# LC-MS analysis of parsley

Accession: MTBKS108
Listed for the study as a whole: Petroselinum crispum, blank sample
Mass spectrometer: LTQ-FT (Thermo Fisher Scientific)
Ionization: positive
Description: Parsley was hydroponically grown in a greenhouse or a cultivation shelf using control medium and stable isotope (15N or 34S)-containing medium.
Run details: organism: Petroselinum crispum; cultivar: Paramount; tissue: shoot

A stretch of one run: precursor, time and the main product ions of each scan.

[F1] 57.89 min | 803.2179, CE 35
287.109 33
290.261 5
301.114 12
302.238 5
305.064 10
307.164 3
325.221 13
337.178 41
355.029 33
435.176 3
469.182 6
487.062 20
517.083 100
773.073 12

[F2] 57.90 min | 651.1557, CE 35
271.057 100
433.098 6
475.154 3
519.146 56
565.059 5

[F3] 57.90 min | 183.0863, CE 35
68.969 4
98.959 3
110.977 3
123.107 2
129.040 11
141.931 17
146.963 58
164.976 100

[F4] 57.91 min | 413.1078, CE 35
296.940 11
310.380 11
311.745 18
316.128 8
321.219 9
332.350 8
343.255 9
353.227 16
371.379 26
377.316 12
394.456 46
395.190 100
403.938 9
404.995 7

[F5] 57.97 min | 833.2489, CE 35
271.109 73
433.157 8
475.151 2
519.114 100
567.356 2
585.202 11

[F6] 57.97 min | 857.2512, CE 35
271.140 90
313.091 5
321.191 5
367.108 4
519.085 50
555.298 5
573.064 8
591.261 16
609.127 5
771.135 4
803.241 7
813.300 6
821.069 12
839.169 100

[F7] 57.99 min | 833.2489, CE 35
271.080 70
272.130 49
368.183 3
432.982 3
434.034 6
475.270 3
476.152 3
519.222 68
520.099 100
568.248 4
585.311 5
586.278 18
816.232 5

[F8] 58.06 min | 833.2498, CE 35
271.086 91
313.199 3
349.138 2
367.129 2
433.162 7
519.106 100
520.134 3
561.109 2
567.178 2
585.241 24
815.185 3

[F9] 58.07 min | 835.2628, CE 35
271.089 89
272.152 4
313.251 2
433.103 10
475.257 3
519.088 100
520.045 5
521.087 4
569.372 3
587.315 7
749.220 2
817.131 3

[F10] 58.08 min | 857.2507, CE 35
271.073 100
321.007 5
433.239 4
519.167 79
555.327 4
569.284 4
573.240 7
591.134 15
609.273 7
771.262 6
803.255 6
813.190 7
821.273 11
839.138 90

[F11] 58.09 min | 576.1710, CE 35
165.189 7
234.957 10
254.975 7
326.320 7
371.374 24
375.936 10
379.413 10
395.034 100
396.083 93
505.506 13
508.902 8
545.470 9
558.591 45
559.589 55

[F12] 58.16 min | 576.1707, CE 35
255.084 5
358.808 4
393.900 4
395.013 100
557.449 4
558.318 12
559.087 2

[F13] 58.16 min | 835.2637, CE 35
271.021 86
272.033 4
433.005 9
475.159 3
501.114 2
519.093 100
520.165 6
521.096 2
587.276 7
749.188 2
817.320 2

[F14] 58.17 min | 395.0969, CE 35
118.983 4
126.984 3
147.033 100
164.987 4
231.074 4
291.130 13
377.154 15

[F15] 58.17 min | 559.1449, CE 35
366.328 16
367.111 17
392.283 14
396.852 65
426.208 15
427.069 18
458.770 16
515.362 24
523.149 46
528.058 14
538.483 25
540.346 35
541.219 100
544.965 20

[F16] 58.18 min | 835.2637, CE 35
271.055 86
272.117 62
313.244 3
433.120 8
434.075 7
475.133 3
501.172 2
519.122 73
520.078 100
587.260 5
588.269 8
750.029 4
817.699 3
818.329 5

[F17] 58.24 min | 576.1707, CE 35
255.137 3
291.124 3
314.808 2
359.151 6
394.409 10
395.107 100
438.252 2
529.312 3
540.077 2
541.133 3
557.505 8
558.453 6
559.176 2

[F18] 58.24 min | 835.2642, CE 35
271.047 88
272.152 2
433.106 10
475.215 3
501.175 2
519.102 100
520.103 3
521.153 3
587.175 7
817.386 3

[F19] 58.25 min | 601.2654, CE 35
404.293 3
436.197 3
448.247 17
511.309 5
539.358 22
540.252 8
555.224 5
557.214 4
565.283 23
566.240 11
573.274 2
583.227 100

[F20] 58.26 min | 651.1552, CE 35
271.096 100
433.123 6
475.133 3
519.210 58
565.000 5

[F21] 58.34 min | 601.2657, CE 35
227.200 2
404.216 3
436.204 3
438.195 2
448.147 15
511.290 5
538.495 2
539.349 20
540.253 7
555.267 5
557.236 4
565.261 22
566.341 10
583.234 100

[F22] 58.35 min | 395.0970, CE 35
118.933 4
126.986 4
146.951 100
164.997 5
231.109 5
291.103 12
377.056 16

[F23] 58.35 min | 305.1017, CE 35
202.957 100

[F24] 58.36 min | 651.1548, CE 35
271.048 100
403.185 2
433.068 5
475.065 4
519.116 59
564.970 5

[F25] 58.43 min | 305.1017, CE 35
202.991 100

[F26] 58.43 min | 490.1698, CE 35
207.053 10
293.808 8
308.960 20
319.264 18
328.261 11
344.101 8
351.367 9
408.897 23
428.710 9
431.205 9
455.138 38
471.202 9
472.306 100
473.257 87

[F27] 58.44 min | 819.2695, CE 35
271.218 9
519.087 11
787.422 3
801.216 100

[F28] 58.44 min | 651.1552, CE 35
270.991 100
403.244 2
433.130 4
475.208 3
519.058 64
565.047 5

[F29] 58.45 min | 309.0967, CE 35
126.882 4
146.966 100
164.986 4
197.049 3
203.098 11
205.124 4
206.047 3
213.118 37
217.163 2
255.096 3
263.113 4
273.176 3
290.299 5
291.147 32

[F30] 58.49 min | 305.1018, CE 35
202.926 100

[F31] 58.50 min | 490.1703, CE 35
197.072 11
323.044 18
325.160 17
346.296 15
353.207 12
408.891 11
430.379 11
446.411 18
454.297 33
458.152 11
462.403 21
471.303 30
472.358 100
473.310 53

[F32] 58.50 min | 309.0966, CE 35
126.971 2
146.941 100
165.058 4
203.104 9
205.072 5
206.079 6
213.090 30
217.058 3
245.054 2
251.219 2
263.072 2
273.201 2
291.075 27
300.354 4

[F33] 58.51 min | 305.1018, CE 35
202.994 88
204.014 100

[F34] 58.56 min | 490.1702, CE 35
256.149 15
276.310 21
353.313 27
356.273 12
371.992 11
406.733 12
410.238 13
422.839 22
428.314 18
445.415 15
454.350 15
472.080 100
473.161 84
475.357 17

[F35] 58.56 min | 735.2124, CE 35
271.064 100
433.082 4
475.178 4
487.123 4
519.065 52
649.180 7

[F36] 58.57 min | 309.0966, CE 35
127.005 2
147.011 100
165.027 4
203.022 8
205.024 4
206.127 5
213.021 16
291.141 27

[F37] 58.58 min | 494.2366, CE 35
149.040 11
204.076 7
223.091 13
255.152 5
271.304 6
272.083 23
312.198 15
353.167 11
378.295 5
387.327 16
389.139 7
405.216 6
458.225 10
476.134 100

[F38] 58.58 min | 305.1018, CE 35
203.009 87
204.027 100

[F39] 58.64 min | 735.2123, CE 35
271.063 100
433.149 4
475.102 4
487.255 4
501.149 2
519.124 55
649.168 8

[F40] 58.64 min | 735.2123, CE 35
271.070 100
272.111 10
433.079 4
475.183 3
487.165 5
501.178 2
519.089 56
520.186 9
649.112 8

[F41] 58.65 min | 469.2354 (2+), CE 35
233.200 29
263.492 42
277.038 29
325.305 51
346.277 29
365.569 41
387.727 85
388.477 30
407.383 27
427.922 34
450.479 43
451.277 100
452.051 43
775.095 56

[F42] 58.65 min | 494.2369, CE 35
149.020 11
204.155 5
222.969 14
255.197 5
271.329 7
272.151 22
312.128 17
353.241 10
378.304 6
387.137 17
389.170 8
405.201 5
458.109 7
476.110 100

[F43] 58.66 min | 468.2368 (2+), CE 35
236.282 17
301.426 20
313.460 25
340.326 24
354.422 41
370.570 21
379.341 19
386.889 49
420.202 21
422.619 28
424.211 30
443.656 47
449.029 22
449.901 100

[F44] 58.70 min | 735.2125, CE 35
271.060 100
433.054 6
475.275 3
487.221 3
519.080 53
649.237 7

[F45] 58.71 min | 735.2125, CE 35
271.117 100
272.118 15
433.037 4
475.130 3
487.128 4
519.100 55
520.122 15
649.119 7
650.155 2

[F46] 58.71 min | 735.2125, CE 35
271.074 100
272.117 74
273.173 37
434.089 3
435.127 4
475.434 3
488.167 5
489.185 4
519.200 24
520.120 38
521.229 58
650.281 6
651.148 10
719.285 3

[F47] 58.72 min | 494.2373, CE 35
149.101 11
204.044 7
223.094 14
255.204 6
271.322 6
272.182 21
312.154 17
353.282 10
378.266 5
387.295 19
389.191 8
405.155 7
458.322 9
476.172 100

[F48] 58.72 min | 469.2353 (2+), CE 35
216.402 22
220.855 27
312.620 31
314.290 27
315.204 23
364.406 32
388.219 95
391.238 28
408.967 28
409.645 25
426.397 25
435.423 22
451.262 100
459.590 29

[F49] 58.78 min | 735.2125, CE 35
271.082 100
272.166 16
433.111 4
475.109 4
487.190 5
519.103 54
520.113 12
649.095 8
650.104 2

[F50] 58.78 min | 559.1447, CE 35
213.163 25
279.210 26
395.186 100
405.324 30
478.392 24
492.833 27
497.444 34
500.349 29
515.057 63
522.909 24
535.955 27
540.434 81
541.249 40
541.900 25

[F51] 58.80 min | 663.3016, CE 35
271.125 2
401.271 3
448.293 12
474.297 8
492.024 11
506.176 17
514.202 2
587.233 4
595.197 4
613.175 12
627.142 8
631.213 100
645.191 6

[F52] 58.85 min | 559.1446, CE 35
231.134 23
303.024 14
310.851 15
315.163 8
359.069 12
377.103 12
394.079 51
394.892 100
397.143 13
490.483 8
495.313 11
512.676 16
540.003 7
541.005 49

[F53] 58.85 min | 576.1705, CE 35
165.001 2
255.082 4
358.861 3
395.073 100
452.492 4
521.040 2
540.728 4
544.830 3
557.200 3
558.136 4
558.853 12

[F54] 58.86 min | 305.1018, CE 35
203.013 100

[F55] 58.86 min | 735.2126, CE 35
271.004 100
272.086 75
273.107 28
433.078 3
434.104 4
435.076 3
476.133 3
488.221 4
489.236 3
519.143 23
520.151 48
521.195 41
650.082 6
651.203 10

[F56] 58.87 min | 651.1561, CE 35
271.073 100
403.179 3
433.048 6
475.158 3
519.126 66
565.062 6

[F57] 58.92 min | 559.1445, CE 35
212.839 6
229.077 8
230.850 20
311.218 14
314.955 7
332.957 9
339.016 5
355.424 7
377.128 13
395.109 100
499.379 5
531.434 16
540.053 12
541.239 23

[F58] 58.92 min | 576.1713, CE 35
255.144 2
359.035 3
371.312 2
377.061 2
395.016 100
402.258 2
483.840 2
495.197 2
508.977 3
523.290 3
557.093 8
557.818 15
558.462 10
559.263 4

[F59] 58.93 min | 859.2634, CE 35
271.040 67
313.212 3
433.107 11
519.079 100
520.099 4
521.264 2
611.215 7
841.073 3

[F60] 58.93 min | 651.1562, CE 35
271.038 100
433.131 5
475.188 3
519.063 62
565.093 6

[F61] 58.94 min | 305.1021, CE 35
203.001 100

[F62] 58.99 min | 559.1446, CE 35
255.080 23
271.192 20
272.829 21
378.044 32
394.781 50
395.950 100
531.432 30
532.125 21
541.541 63
542.396 53
543.152 19
544.314 25
550.912 21
552.890 53

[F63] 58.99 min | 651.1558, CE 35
271.075 100
433.152 4
475.040 3
519.111 65
565.107 6
633.304 2

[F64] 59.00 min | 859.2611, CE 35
271.104 72
433.119 10
501.109 2
519.095 100
520.135 4
521.154 5
611.206 7
841.314 2

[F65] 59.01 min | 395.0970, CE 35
119.014 5
126.870 3
146.932 100
164.937 4
231.093 10
273.130 2
291.093 12
377.123 18

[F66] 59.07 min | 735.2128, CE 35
271.104 100
433.068 5
475.224 3
487.252 5
501.204 2
519.216 48
649.120 7
717.107 2

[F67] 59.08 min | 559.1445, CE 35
292.170 18
303.065 17
356.988 27
396.197 34
397.044 20
416.120 16
470.036 24
478.228 31
478.841 16
505.228 19
541.452 100
542.165 75
543.311 25
550.603 49

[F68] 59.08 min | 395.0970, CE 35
119.014 3
127.041 3
146.976 100
164.915 4
213.033 2
231.125 8
273.203 2
291.197 12
377.190 16

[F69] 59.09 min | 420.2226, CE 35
137.043 23
154.047 3
230.975 12
237.116 3
248.978 52
265.958 3
266.976 4
284.105 100
337.125 4
349.194 4
357.258 4
385.220 5
402.148 23
403.379 3

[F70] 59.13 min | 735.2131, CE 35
271.053 100
433.132 4
475.126 3
487.201 4
519.066 54
649.073 7
717.050 3

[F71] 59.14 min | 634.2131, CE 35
271.001 35
272.325 17
434.459 15
452.546 69
462.554 11
497.033 10
513.521 10
552.150 11
573.453 12
598.127 10
601.685 23
605.596 17
615.529 100
616.446 69

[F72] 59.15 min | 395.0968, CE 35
119.027 5
127.016 4
146.960 100
165.008 4
230.961 7
291.181 14
377.199 15

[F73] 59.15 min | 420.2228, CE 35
136.982 60
153.902 8
230.734 15
248.782 68
265.834 8
284.053 100
339.362 7
356.192 11
357.003 6
371.013 11
374.239 9
384.835 16
402.154 31
403.224 18

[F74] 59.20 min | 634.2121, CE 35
308.253 15
435.068 20
452.135 14
452.919 52
508.390 25
509.279 13
588.149 21
589.170 13
590.555 32
598.198 13
605.578 13
615.214 100
616.258 82
616.951 26

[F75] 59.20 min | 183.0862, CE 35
68.982 4
94.974 5
98.898 4
111.026 3
122.954 18
129.018 9
137.105 7
138.952 2
141.837 14
147.015 55
155.024 42
164.981 100

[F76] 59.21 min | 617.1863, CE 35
239.167 11
311.358 9
405.154 11
428.071 8
434.157 9
464.288 8
501.198 8
535.894 27
555.065 16
571.544 9
573.399 40
581.407 17
585.543 17
599.290 100

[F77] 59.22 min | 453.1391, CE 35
144.983 5
147.011 100
186.956 6
231.071 11
252.890 7
254.953 20
271.012 10
291.119 23
309.118 13
351.086 41
365.151 4
407.278 5
434.993 37
435.661 8

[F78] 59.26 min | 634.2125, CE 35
288.918 16
435.078 9
452.447 40
453.323 12
508.274 15
509.223 12
553.141 12
572.377 9
582.970 9
597.256 22
598.096 15
615.338 88
616.365 100
617.109 9

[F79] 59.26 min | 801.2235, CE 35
258.160 2
286.131 8
301.085 100

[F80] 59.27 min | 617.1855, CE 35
228.988 5
285.090 8
405.092 5
411.258 5
447.285 7
452.302 5
470.340 16
536.018 5
571.363 7
573.231 31
581.329 13
589.210 6
599.085 100
599.901 5

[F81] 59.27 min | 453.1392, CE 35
147.046 100
165.039 4
187.087 7
231.078 9
235.063 8
255.105 9
271.007 10
288.870 4
291.150 18
309.145 19
351.193 21
422.291 4
434.534 10
435.406 19

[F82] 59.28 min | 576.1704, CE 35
255.028 5
359.058 4
395.047 100
414.212 4
419.437 4
438.223 8
439.404 5
501.461 3
511.286 3
517.310 3
541.639 3
557.476 16
558.338 15
566.258 3

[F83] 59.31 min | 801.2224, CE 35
286.083 9
301.040 100

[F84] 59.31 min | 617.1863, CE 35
358.174 6
482.051 7
515.312 9
524.447 7
535.979 8
545.398 8
555.508 8
572.834 16
573.448 20
581.327 8
583.321 7
585.531 13
589.419 16
599.316 100

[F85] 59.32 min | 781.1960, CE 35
271.092 78
313.071 2
433.138 8
475.163 3
519.099 100
533.161 6
695.032 4

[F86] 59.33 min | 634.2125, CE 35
255.020 22
370.251 14
454.276 13
462.308 10
503.318 14
529.688 10
546.396 11
549.560 17
554.455 17
559.416 10
591.340 18
599.344 13
616.511 53
617.293 100

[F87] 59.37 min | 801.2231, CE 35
286.160 9
301.119 100

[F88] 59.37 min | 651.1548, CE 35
271.064 100
403.246 2
433.095 6
475.208 3
519.112 64
565.203 5

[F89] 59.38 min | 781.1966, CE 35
271.031 76
432.999 6
475.138 3
519.065 100
533.280 6
695.018 4

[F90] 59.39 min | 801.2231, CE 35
258.124 3
286.110 9
287.125 3
301.085 100
302.063 40

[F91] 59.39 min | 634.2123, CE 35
435.155 10
453.049 10
468.124 12
501.420 10
503.079 21
553.245 12
554.469 27
571.479 10
585.560 19
591.347 22
598.868 15
599.511 10
604.203 20
617.352 100
